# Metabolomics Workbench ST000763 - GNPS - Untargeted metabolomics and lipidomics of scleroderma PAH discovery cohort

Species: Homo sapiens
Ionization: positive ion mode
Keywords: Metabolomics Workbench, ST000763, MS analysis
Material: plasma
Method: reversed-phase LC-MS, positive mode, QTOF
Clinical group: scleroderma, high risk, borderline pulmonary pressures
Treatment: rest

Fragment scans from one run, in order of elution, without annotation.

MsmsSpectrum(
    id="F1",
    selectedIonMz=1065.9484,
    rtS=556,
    x=[149.0220, 279.1555, 360.3584, 391.2823, 408.3111, 640.6294, 658.6425, 675.6614, 1048.8617, 1065.9349],
    y=[84, 41, 35, 999, 37, 536, 37, 273, 44, 327]
)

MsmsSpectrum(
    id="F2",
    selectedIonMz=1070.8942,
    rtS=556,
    x=[413.2676, 679.6153, 680.6203, 680.7744, 1070.8961],
    y=[668, 19, 786, 8, 999]
)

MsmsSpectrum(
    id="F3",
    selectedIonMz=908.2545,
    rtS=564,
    x=[355.0702, 357.0662, 429.0904, 430.0907, 431.0887, 597.4871, 599.5050, 601.5169, 891.7071, 908.2578],
    y=[61, 35, 56, 35, 58, 324, 142, 67, 136, 999]
)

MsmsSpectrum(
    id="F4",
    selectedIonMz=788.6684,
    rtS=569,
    x=[184.0722, 489.3954, 491.4117, 515.4077, 573.4883, 575.5035, 577.5165, 601.5181, 770.7462, 788.6741],
    y=[40, 48, 45, 43, 79, 138, 115, 60, 57, 999]
)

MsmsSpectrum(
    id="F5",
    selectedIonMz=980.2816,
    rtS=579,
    x=[221.0823, 281.0525, 291.2321, 341.0189, 355.0697, 429.0886, 503.1099, 655.4940, 963.7278, 980.2779],
    y=[22, 57, 25, 26, 61, 91, 72, 34, 333, 999]
)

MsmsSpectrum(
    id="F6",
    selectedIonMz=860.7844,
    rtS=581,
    x=[88.1135, 547.4750, 549.4874, 551.5031, 573.4868, 575.5054, 577.5193, 587.4722, 589.4794, 843.7054],
    y=[21, 23, 999, 84, 36, 45, 93, 34, 18, 190]
)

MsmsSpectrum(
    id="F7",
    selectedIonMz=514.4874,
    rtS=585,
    x=[88.1126, 413.2673, 497.3640, 514.4866],
    y=[907, 336, 82, 999]
)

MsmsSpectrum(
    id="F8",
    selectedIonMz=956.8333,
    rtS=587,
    x=[88.1126, 849.5364, 855.6254, 871.6838, 873.6787, 874.7021, 891.6339, 896.5695, 898.6913, 939.7782],
    y=[218, 51, 51, 238, 61, 999, 62, 45, 165, 148]
)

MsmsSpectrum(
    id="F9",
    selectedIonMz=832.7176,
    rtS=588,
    x=[534.4585, 535.4601, 550.5480, 561.4775, 649.5170, 773.5026, 797.6789, 815.6806, 815.7089, 815.7702],
    y=[999, 732, 831, 787, 459, 679, 599, 754, 605, 469]
)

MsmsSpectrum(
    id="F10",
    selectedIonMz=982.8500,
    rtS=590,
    x=[88.1134, 897.6983, 899.7016, 899.7275, 900.7167, 919.5792, 924.6866, 924.7186, 965.7343, 982.8403],
    y=[53, 154, 25, 17, 512, 13, 25, 78, 290, 999]
)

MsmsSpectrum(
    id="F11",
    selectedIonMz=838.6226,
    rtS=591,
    x=[521.2610, 761.5062, 763.5048, 773.5440, 791.5287, 791.5643, 803.5688, 803.6033, 821.5912, 838.6235],
    y=[22, 230, 13, 210, 39, 107, 12, 12, 40, 999]
)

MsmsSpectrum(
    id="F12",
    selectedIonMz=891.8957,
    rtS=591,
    x=[88.1141, 602.5220, 603.5345, 604.5353, 786.7529, 786.7808, 804.7864, 809.6612, 823.6849, 891.8901],
    y=[99, 29, 62, 41, 43, 31, 76, 32, 68, 999]
)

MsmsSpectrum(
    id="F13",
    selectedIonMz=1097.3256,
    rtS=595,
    x=[59.0637, 851.7072, 873.7158, 876.7274, 899.7012, 900.7166, 923.7271, 1037.6293, 1053.6282, 1097.3204],
    y=[33, 34, 14, 15, 35, 12, 31, 33, 17, 999]
)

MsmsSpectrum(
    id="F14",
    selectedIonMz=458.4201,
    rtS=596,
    x=[88.1133, 102.1278, 286.1808, 315.1664, 343.1978, 398.2840, 398.2930, 441.2788, 441.3305, 458.4194],
    y=[999, 57, 18, 19, 10, 56, 87, 51, 35, 539]
)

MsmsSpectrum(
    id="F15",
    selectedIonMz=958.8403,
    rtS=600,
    x=[88.1115, 599.4954, 599.5107, 637.5155, 873.6993, 875.7097, 876.7115, 900.7164, 941.7342, 941.7713],
    y=[26, 14, 20, 23, 13, 38, 999, 44, 22, 18]
)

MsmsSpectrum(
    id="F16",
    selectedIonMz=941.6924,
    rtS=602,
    x=[88.1133, 89.1162, 629.5532, 630.5546, 639.4930, 875.7110, 924.7618, 938.8275, 941.6945],
    y=[999, 103, 67, 149, 50, 55, 46, 31, 786]
)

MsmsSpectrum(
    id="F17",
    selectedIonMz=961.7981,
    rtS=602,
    x=[59.0629, 599.5073, 873.9036, 876.7124, 901.7278, 903.7317, 917.7007, 926.7900, 944.8029, 961.7983],
    y=[35, 10, 6, 557, 137, 99, 17, 40, 38, 999]
)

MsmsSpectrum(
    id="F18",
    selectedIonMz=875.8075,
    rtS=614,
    x=[575.4987, 576.5056, 577.5120, 578.5157, 579.5256, 580.5295, 600.5082, 601.5120, 602.5159, 858.7551],
    y=[402, 749, 999, 929, 282, 227, 385, 791, 760, 861]
)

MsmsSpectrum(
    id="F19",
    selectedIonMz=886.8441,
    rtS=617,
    x=[263.2370, 587.5033, 589.5181, 591.5341, 599.5032, 601.5186, 603.5346, 615.5336, 851.7481, 869.7598],
    y=[36, 671, 999, 66, 501, 674, 36, 30, 46, 429]
)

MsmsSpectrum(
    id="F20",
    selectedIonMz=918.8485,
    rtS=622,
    x=[88.1134, 612.8873, 613.8925, 614.8965, 615.8996, 918.8474],
    y=[88, 89, 999, 775, 59, 299]
)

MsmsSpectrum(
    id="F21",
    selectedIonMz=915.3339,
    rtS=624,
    x=[609.8688, 610.8734, 611.8796, 612.8857, 613.8920, 614.8965, 912.4060, 915.3337],
    y=[102, 673, 709, 525, 260, 36, 15, 999]
)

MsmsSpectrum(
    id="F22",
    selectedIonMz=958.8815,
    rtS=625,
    x=[59.0626, 60.0830, 102.1289, 958.8773],
    y=[7, 7, 340, 999]
)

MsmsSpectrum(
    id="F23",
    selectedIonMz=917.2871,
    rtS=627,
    x=[611.8796, 612.8852, 613.8925, 614.8962, 914.4121],
    y=[122, 999, 675, 75, 13]
)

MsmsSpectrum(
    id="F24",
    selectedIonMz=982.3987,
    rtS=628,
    x=[88.1143, 100.1135, 600.5186, 922.7411, 923.3239, 965.7219, 965.7642, 965.8257, 979.6478, 982.3997],
    y=[170, 213, 57, 86, 34, 117, 57, 33, 39, 999]
)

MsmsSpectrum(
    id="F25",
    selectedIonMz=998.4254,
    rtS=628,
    x=[88.1135, 89.1171, 102.1286, 116.1446, 352.3593, 627.5399, 677.5926, 980.7526, 981.7075, 998.4241],
    y=[265, 44, 99, 136, 58, 25, 57, 32, 55, 999]
)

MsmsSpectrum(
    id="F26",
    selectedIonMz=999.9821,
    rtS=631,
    x=[88.1131, 89.1149, 102.1296, 632.6394, 856.7261, 856.7495, 894.8843, 912.8558, 931.7755, 939.7277],
    y=[999, 159, 426, 396, 92, 110, 135, 231, 593, 124]
)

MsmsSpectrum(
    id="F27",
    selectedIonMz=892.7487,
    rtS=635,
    x=[323.0983, 575.3832, 576.5154, 577.5203, 593.5359, 603.5287, 604.5357, 827.6612, 857.7076, 875.7287],
    y=[157, 360, 135, 155, 144, 95, 135, 999, 930, 162]
)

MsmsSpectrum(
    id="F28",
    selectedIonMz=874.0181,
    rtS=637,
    x=[573.4905, 574.5919, 575.5056, 576.5090, 599.5003, 600.4974, 601.5104, 856.7653, 856.8311, 856.8607],
    y=[206, 666, 491, 999, 493, 260, 220, 461, 164, 220]
)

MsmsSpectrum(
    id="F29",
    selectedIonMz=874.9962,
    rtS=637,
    x=[575.5043, 576.5075, 577.5191, 601.5187, 603.5318, 857.7595],
    y=[866, 22, 844, 999, 85, 124]
)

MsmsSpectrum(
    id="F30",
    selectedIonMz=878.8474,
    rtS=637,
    x=[576.5065, 577.5154, 578.5228, 579.5262, 580.5378, 581.5411, 603.5345, 604.5381, 605.5417, 861.7849],
    y=[202, 470, 892, 999, 184, 199, 183, 634, 809, 71]
)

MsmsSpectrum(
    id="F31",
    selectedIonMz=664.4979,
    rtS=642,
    x=[257.2326, 367.3353, 369.3519, 496.2713, 552.3396, 577.4185, 629.5378, 647.4528, 647.5377, 647.5748],
    y=[29, 26, 999, 33, 47, 84, 258, 29, 28, 32]
)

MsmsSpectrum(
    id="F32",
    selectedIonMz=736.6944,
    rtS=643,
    x=[88.0767, 88.1133, 179.0005, 431.2860, 683.5847, 701.5757, 719.5751, 719.7393, 734.3277, 736.6967],
    y=[45, 803, 29, 66, 17, 158, 20, 12, 14, 999]
)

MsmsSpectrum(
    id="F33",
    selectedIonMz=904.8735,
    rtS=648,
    x=[265.2534, 339.2899, 341.3063, 577.5201, 603.5339, 605.5491, 607.5621, 631.5668, 887.8078, 901.9420],
    y=[45, 24, 19, 268, 794, 999, 99, 291, 122, 36]
)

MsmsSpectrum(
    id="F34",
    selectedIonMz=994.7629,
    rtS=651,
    x=[102.0927, 671.5993, 673.6157, 695.5985, 871.7753, 909.7886, 912.7935, 934.7958, 936.8336, 994.7753],
    y=[44, 53, 110, 52, 130, 650, 74, 50, 60, 999]
)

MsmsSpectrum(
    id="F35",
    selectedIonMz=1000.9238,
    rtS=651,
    x=[88.1129, 579.5365, 642.5179, 643.5204, 866.8184, 871.7625, 915.7939, 940.6856, 983.9001, 1000.9273],
    y=[124, 191, 20, 15, 269, 16, 12, 29, 12, 999]
)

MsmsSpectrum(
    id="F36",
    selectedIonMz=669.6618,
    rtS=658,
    x=[135.1167, 147.1166, 161.1324, 175.1479, 233.2266, 243.2113, 244.2145, 287.2733, 369.3529, 370.3565],
    y=[16, 25, 28, 14, 12, 18, 13, 12, 714, 999]
)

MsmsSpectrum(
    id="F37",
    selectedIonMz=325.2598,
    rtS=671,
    x=[84.0833, 88.1129, 208.1706, 222.9768, 223.1054, 238.1541, 242.1871, 264.9874, 283.1836, 325.2599],
    y=[86, 999, 75, 93, 82, 197, 113, 145, 64, 702]
)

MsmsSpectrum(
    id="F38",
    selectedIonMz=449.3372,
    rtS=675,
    x=[59.0628, 88.1135, 89.1214, 102.1287, 279.1480, 366.2194, 367.1424, 431.1115, 449.3433],
    y=[390, 22, 9, 82, 5, 13, 10, 5, 999]
)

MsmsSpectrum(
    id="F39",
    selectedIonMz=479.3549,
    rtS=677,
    x=[88.1132, 89.1162],
    y=[999, 224]
)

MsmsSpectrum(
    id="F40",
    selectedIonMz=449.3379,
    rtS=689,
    x=[59.0628, 88.1122, 102.1280, 350.3422, 362.2093, 366.2005, 367.1519, 368.3359, 432.3264, 449.3399],
    y=[478, 13, 35, 12, 7, 8, 10, 8, 6, 999]
)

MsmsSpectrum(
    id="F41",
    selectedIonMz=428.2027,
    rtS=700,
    x=[88.1133, 102.1284, 185.1180, 271.1543, 341.2054, 343.1293, 356.8667, 367.9465, 411.2687, 428.1984],
    y=[668, 999, 42, 52, 32, 58, 30, 25, 35, 657]
)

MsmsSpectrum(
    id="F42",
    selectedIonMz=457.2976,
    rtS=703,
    x=[88.1136, 102.1276, 155.0312, 173.0426, 285.1687, 372.1682, 397.2928, 416.2758, 439.2133, 440.2645],
    y=[289, 69, 76, 114, 157, 53, 999, 50, 47, 132]
)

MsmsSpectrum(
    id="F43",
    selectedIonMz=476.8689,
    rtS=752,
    x=[128.9537, 269.0320, 347.9941, 398.8479, 416.8548, 416.9206, 416.9754, 432.9716, 440.8851, 460.2846],
    y=[516, 522, 509, 999, 557, 464, 372, 473, 430, 781]
)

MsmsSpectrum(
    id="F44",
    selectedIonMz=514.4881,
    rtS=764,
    x=[88.1132, 102.1278, 116.1424, 301.1381, 413.2656, 497.3233, 497.3965, 514.4818],
    y=[798, 26, 24, 18, 452, 11, 11, 999]
)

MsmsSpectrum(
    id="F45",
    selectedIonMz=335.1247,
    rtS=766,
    x=[88.1124, 149.0232, 205.0853, 205.9171, 223.0952, 252.1359, 252.1662, 274.9091, 290.8961, 335.1253],
    y=[397, 341, 22, 35, 23, 23, 23, 17, 26, 999]
)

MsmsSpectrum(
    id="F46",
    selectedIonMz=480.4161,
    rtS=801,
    x=[88.1132, 89.1163, 90.1194],
    y=[999, 381, 36]
)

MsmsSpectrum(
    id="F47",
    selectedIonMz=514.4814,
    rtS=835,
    x=[88.1130, 102.1253, 128.9540, 301.1480, 413.2670, 514.4840],
    y=[840, 26, 10, 32, 604, 999]
)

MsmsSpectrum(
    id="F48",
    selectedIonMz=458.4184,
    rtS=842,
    x=[88.1129, 102.1296, 285.1593, 315.1787, 397.2924, 398.2943, 441.2665, 441.3169, 441.4000, 458.4209],
    y=[999, 42, 18, 43, 33, 350, 22, 83, 22, 772]
)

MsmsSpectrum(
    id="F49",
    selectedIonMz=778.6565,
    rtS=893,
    x=[221.0477, 461.2925, 473.3299, 489.3211, 491.3446, 713.5722, 725.6103, 743.6213, 761.6365, 778.6581],
    y=[171, 55, 285, 35, 32, 35, 105, 945, 121, 999]
)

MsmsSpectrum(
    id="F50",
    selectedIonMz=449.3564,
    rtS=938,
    x=[59.0630, 102.1283],
    y=[999, 45]
)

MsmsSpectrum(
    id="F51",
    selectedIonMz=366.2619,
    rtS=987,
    x=[88.1131, 102.1286, 201.0458, 223.1073, 257.2124, 279.0934, 324.1946, 331.2549, 349.2966, 366.2656],
    y=[835, 19, 97, 20, 13, 999, 14, 35, 21, 246]
)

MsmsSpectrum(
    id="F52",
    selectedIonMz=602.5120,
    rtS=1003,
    x=[88.1133, 212.1181, 217.1187, 384.3191, 385.3230, 413.2746, 525.2181, 567.3219, 585.3474, 602.5183],
    y=[429, 6, 10, 12, 6, 7, 14, 6, 8, 999]
)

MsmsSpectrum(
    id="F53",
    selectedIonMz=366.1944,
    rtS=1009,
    x=[88.1126, 102.1289, 201.0456, 223.1076, 279.0938, 279.1828, 282.1819, 283.1793, 331.2515, 349.2924],
    y=[729, 14, 96, 27, 999, 12, 17, 16, 50, 25]
)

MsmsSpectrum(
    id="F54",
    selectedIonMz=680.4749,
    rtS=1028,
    x=[383.1359, 439.2060, 495.2657, 551.3292, 607.3926, 620.1861, 663.4547, 680.4687],
    y=[15, 29, 160, 204, 265, 13, 999, 341]
)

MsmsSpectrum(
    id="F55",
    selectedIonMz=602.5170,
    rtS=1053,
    x=[88.1131, 102.1223, 385.3169, 441.3855, 480.8064, 525.2105, 537.2433, 542.8718, 584.7804, 602.5173],
    y=[447, 6, 9, 7, 7, 13, 6, 8, 6, 999]
)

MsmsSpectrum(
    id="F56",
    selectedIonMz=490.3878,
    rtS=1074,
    x=[83.0868, 88.1135, 100.1121, 260.1069, 391.2754, 407.2292, 407.2753, 473.2843, 473.3217, 490.3903],
    y=[18, 46, 471, 19, 48, 36, 24, 22, 26, 999]
)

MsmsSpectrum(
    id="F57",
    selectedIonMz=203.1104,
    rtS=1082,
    x=[82.9991, 101.0092, 102.0956, 128.9526, 143.0179, 143.0358, 143.0563, 173.1077, 186.1237, 188.1317],
    y=[995, 801, 86, 99, 156, 79, 999, 236, 111, 166]
)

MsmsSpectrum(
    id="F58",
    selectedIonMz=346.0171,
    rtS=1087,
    x=[98.9845, 174.9924, 176.9900, 214.0502, 250.9977, 252.9972, 284.0215, 302.0298, 329.0065, 346.0188],
    y=[429, 211, 112, 63, 116, 249, 93, 203, 860, 999]
)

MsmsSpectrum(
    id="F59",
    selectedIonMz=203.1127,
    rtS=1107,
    x=[82.9985, 101.0088, 102.0911, 125.0262, 143.0185, 143.0555, 161.0920, 173.1062, 188.1276, 203.1121],
    y=[999, 668, 77, 58, 252, 881, 69, 127, 71, 425]
)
